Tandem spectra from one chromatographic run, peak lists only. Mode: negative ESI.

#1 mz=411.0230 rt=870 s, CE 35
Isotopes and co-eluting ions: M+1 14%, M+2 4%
mz,intensity
169.0572,10
170.1016,11
241.0514,100
241.9929,85
332.0108,17
367.9005,6
393.9860,4

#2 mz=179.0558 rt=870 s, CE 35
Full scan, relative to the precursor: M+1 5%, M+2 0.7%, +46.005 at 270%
mz,intensity
87.0408,10
89.0355,42
113.0512,10
117.0142,7
118.8912,26
131.1236,10
134.9342,6
142.9839,33
159.0542,11
160.9880,100

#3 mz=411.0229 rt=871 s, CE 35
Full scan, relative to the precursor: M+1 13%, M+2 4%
mz,intensity
169.1033,11
240.9449,100
331.0194,8

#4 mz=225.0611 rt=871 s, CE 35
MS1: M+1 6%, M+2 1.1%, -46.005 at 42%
mz,intensity
178.9533,100
181.0826,4

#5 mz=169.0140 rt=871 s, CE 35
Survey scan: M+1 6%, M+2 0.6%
mz,intensity
125.0231,100

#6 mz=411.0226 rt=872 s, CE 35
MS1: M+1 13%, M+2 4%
mz,intensity
169.0596,11
241.0488,100
331.1375,9
366.9915,3

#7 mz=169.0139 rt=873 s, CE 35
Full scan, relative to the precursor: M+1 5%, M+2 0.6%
mz,intensity
124.9825,100

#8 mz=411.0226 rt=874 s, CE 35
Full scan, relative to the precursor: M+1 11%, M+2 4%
mz,intensity
169.1215,11
241.0470,100
331.0684,9
366.9757,3

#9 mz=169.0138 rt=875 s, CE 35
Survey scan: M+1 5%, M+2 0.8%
mz,intensity
125.0061,100

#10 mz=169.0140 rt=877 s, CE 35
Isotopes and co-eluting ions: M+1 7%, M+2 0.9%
mz,intensity
124.9773,100

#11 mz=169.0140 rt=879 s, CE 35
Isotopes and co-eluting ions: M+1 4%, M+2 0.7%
mz,intensity
124.9880,100

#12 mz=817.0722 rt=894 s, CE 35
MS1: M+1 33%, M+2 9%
mz,intensity
481.2643,11
497.2649,6
543.8444,7
678.6953,7
686.3920,16
772.0728,9
773.2651,19
798.0688,23
799.0801,100
808.0814,17

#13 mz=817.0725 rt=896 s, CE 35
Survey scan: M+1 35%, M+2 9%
mz,intensity
435.2419,10
479.0883,13
586.3073,9
675.2215,9
744.9492,6
760.9217,7
770.8738,6
773.1606,21
785.1944,11
798.7298,100

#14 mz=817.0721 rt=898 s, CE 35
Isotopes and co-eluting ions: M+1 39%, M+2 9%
mz,intensity
285.0588,19
647.1599,14
666.9507,22
743.2418,20
751.1517,17
772.7202,41
785.1115,17
788.7251,25
798.8830,100
807.3065,42

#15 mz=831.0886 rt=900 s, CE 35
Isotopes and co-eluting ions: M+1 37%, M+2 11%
mz,intensity
481.0596,11
693.2358,16
697.1014,10
740.9918,7
769.1096,18
773.0740,10
783.2629,8
787.3052,24
812.8631,100
821.4747,15

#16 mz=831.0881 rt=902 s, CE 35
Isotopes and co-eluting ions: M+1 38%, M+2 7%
mz,intensity
333.0450,19
407.1226,17
672.1572,17
679.4476,16
702.4996,23
751.0148,19
772.6472,35
787.0037,42
794.8658,22
812.7592,100

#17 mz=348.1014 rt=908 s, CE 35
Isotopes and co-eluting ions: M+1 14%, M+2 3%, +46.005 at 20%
mz,intensity
207.0502,100
304.0715,76

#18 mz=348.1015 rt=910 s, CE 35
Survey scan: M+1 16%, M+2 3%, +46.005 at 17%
mz,intensity
207.0267,100
304.0443,85

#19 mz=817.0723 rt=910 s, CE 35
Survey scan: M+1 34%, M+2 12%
mz,intensity
437.1765,4
581.3802,4
661.0736,4
687.0485,6
743.2585,6
761.0389,5
781.0129,5
798.8697,100
800.3782,9
808.1662,6

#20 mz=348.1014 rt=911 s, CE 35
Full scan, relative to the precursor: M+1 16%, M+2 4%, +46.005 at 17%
mz,intensity
207.0755,100
304.0577,81

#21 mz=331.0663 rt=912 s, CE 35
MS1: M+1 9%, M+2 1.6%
mz,intensity
125.1543,4
169.0494,100

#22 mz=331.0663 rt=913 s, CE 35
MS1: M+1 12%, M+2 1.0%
mz,intensity
125.0761,4
169.0000,100

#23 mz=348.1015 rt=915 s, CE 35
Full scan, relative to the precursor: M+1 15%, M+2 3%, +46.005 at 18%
mz,intensity
207.1503,100
304.0496,89

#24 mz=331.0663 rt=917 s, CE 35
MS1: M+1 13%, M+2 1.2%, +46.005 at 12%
mz,intensity
125.0781,4
169.0205,100
313.1354,7

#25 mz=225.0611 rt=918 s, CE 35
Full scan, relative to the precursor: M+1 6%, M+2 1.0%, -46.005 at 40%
mz,intensity
178.9834,100

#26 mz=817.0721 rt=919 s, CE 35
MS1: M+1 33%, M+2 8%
mz,intensity
271.2631,6
326.9002,5
432.8539,5
581.2908,10
644.2928,11
678.8404,7
692.9957,8
773.1021,4
788.6768,4
798.7791,100

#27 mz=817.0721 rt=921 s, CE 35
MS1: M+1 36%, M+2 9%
mz,intensity
597.5619,4
649.1813,3
705.3423,4
758.9088,6
773.0157,13
776.5925,8
781.0001,17
798.8266,100
799.6741,6
808.2191,16

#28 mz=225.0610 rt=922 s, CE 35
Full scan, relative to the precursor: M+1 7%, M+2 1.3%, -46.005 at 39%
mz,intensity
179.0227,100

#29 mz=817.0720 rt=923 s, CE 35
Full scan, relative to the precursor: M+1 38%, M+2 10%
mz,intensity
371.1020,5
415.2084,9
482.8629,8
631.0222,10
729.3987,5
755.1344,13
766.7484,6
773.0852,22
781.3061,4
798.8893,100

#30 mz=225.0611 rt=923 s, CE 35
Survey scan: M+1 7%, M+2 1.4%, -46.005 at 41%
mz,intensity
178.9543,100

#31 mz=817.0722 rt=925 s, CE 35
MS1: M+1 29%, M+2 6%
mz,intensity
467.9847,5
486.8114,7
601.3290,5
631.1251,12
633.1978,8
772.5018,3
773.2167,3
780.6205,8
796.9717,5
798.7979,100

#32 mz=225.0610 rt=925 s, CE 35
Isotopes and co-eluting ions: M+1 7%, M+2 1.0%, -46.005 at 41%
mz,intensity
179.0335,100

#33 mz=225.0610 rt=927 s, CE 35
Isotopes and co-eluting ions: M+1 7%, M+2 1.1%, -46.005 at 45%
mz,intensity
179.0656,100

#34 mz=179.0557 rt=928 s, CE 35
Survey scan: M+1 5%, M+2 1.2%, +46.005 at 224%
mz,intensity
86.9876,11
89.0460,45
101.1251,7
113.0640,8
118.9795,31
131.0592,17
143.0959,56
149.0642,9
159.0673,6
161.0736,100

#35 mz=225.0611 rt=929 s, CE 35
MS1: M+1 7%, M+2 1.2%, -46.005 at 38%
mz,intensity
179.0605,100

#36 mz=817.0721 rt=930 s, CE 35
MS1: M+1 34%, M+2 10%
mz,intensity
301.8222,7
466.9798,7
600.4016,10
734.9034,8
752.6470,11
754.8766,14
766.8473,19
781.0052,14
784.7020,8
798.9902,100

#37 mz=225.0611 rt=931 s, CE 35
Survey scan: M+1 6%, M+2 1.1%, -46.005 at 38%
mz,intensity
179.0069,100

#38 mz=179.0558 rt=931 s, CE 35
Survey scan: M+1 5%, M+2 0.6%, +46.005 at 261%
mz,intensity
89.0020,41
101.0146,9
113.0416,11
118.9861,28
130.9451,12
134.9626,9
143.1192,64
148.9336,8
158.9587,15
161.1071,100

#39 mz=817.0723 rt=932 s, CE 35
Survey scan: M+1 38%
mz,intensity
483.0818,8
563.3735,8
593.1905,13
756.6185,6
766.7905,48
772.9971,9
780.6851,7
789.1708,6
798.8780,100
807.3864,6

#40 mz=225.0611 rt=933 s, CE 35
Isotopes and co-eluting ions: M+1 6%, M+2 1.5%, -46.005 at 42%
mz,intensity
179.0491,100

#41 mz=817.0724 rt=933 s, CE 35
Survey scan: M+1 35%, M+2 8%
mz,intensity
300.2387,6
301.0935,15
512.5715,5
611.9291,4
677.1476,5
736.7298,10
752.9404,5
766.9323,41
788.7647,7
798.8422,100

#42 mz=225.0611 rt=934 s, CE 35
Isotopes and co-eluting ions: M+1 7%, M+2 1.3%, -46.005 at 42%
mz,intensity
178.9952,100

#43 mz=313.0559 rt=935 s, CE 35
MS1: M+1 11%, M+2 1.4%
mz,intensity
295.0257,100

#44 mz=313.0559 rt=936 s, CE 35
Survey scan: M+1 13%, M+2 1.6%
mz,intensity
295.0049,100

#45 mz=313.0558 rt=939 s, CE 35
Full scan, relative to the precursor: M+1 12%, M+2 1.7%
mz,intensity
295.0258,100

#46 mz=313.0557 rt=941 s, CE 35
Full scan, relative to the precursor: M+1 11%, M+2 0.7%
mz,intensity
169.0844,3
295.0156,100

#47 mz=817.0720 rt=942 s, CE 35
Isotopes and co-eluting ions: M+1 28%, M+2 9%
mz,intensity
582.3123,14
654.7950,8
755.2835,9
772.6486,9
780.7779,20
785.6102,6
788.8222,12
797.9641,9
798.9703,100
807.6609,9

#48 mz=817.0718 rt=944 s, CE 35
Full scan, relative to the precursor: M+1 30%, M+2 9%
mz,intensity
482.9966,9
558.9597,9
581.2227,15
636.9173,12
755.1456,19
760.9720,13
767.0546,15
772.1144,8
792.7101,18
798.8061,100

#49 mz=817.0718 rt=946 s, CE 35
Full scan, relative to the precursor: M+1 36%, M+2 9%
mz,intensity
427.2192,21
694.4382,10
727.2658,11
728.9366,11
731.7394,13
735.3481,10
753.1854,16
772.9089,9
785.0390,11
798.9459,100

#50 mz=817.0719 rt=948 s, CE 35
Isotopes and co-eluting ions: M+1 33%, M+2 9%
mz,intensity
505.0734,16
700.8805,11
755.0691,11
771.2318,10
772.5381,14
774.4750,11
780.9440,22
785.4828,12
795.1473,12
798.8837,100

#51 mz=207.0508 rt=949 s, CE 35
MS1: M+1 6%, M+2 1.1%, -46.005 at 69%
mz,intensity
74.0469,14
161.0894,100
163.0751,6
173.1380,33

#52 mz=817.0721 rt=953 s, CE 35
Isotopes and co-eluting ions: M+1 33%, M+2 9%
mz,intensity
668.1921,8
675.0040,12
701.0494,7
729.0393,9
754.9019,35
761.6993,10
772.6469,17
781.0715,15
798.9295,100
807.4531,31

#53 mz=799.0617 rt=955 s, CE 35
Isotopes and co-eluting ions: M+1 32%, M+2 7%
mz,intensity
247.0297,4
273.0231,11
298.9792,4
301.0134,100
317.0529,7
479.0151,22
497.0419,3
762.9199,13
770.9545,3
780.9451,41

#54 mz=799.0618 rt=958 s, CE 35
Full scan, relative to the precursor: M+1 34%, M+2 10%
mz,intensity
247.1210,4
273.0521,13
299.0412,5
301.0293,100
317.0209,7
479.0455,21
755.0801,4
762.8951,10
771.0156,4
780.9314,40

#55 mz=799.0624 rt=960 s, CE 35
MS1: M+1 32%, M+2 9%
mz,intensity
247.0757,4
273.0621,10
299.0814,4
300.9949,100
317.0077,5
478.9939,16
754.9474,4
763.0501,12
771.0715,3
780.8894,35

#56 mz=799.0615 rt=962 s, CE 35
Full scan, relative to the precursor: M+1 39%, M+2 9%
mz,intensity
247.0497,4
273.0777,11
299.0888,5
300.9666,100
317.0729,5
478.9749,20
755.0549,4
762.9152,10
770.9725,4
780.9096,35

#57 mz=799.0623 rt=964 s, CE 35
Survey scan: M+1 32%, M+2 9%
mz,intensity
273.0727,9
299.0533,4
300.9819,100
316.9912,5
461.1605,3
479.0328,18
754.9597,4
762.8849,11
780.8214,35

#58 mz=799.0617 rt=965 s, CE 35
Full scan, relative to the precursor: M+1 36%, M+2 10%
mz,intensity
272.9604,11
299.0867,5
300.9730,100
316.9290,6
453.0158,4
461.0085,4
479.0777,23
754.9324,4
762.9974,7
780.9529,33

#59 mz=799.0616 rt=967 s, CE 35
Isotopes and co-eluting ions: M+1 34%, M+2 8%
mz,intensity
247.1308,3
273.0975,11
299.1031,5
300.9798,100
317.0241,6
478.9753,17
497.0181,3
755.0693,4
762.9484,11
780.9037,34

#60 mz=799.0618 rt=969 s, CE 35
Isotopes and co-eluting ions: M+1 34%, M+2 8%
mz,intensity
247.0052,4
273.1146,11
299.0473,6
300.3512,5
300.9982,100
317.0129,6
479.0648,20
754.9703,3
762.8818,10
780.8072,35

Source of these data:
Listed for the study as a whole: Jatropha curcas, blank sample
Instrument: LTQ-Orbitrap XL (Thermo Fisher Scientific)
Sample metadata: organism: Jatropha curcas; tissue: fruit; dev stage: stage 2
Data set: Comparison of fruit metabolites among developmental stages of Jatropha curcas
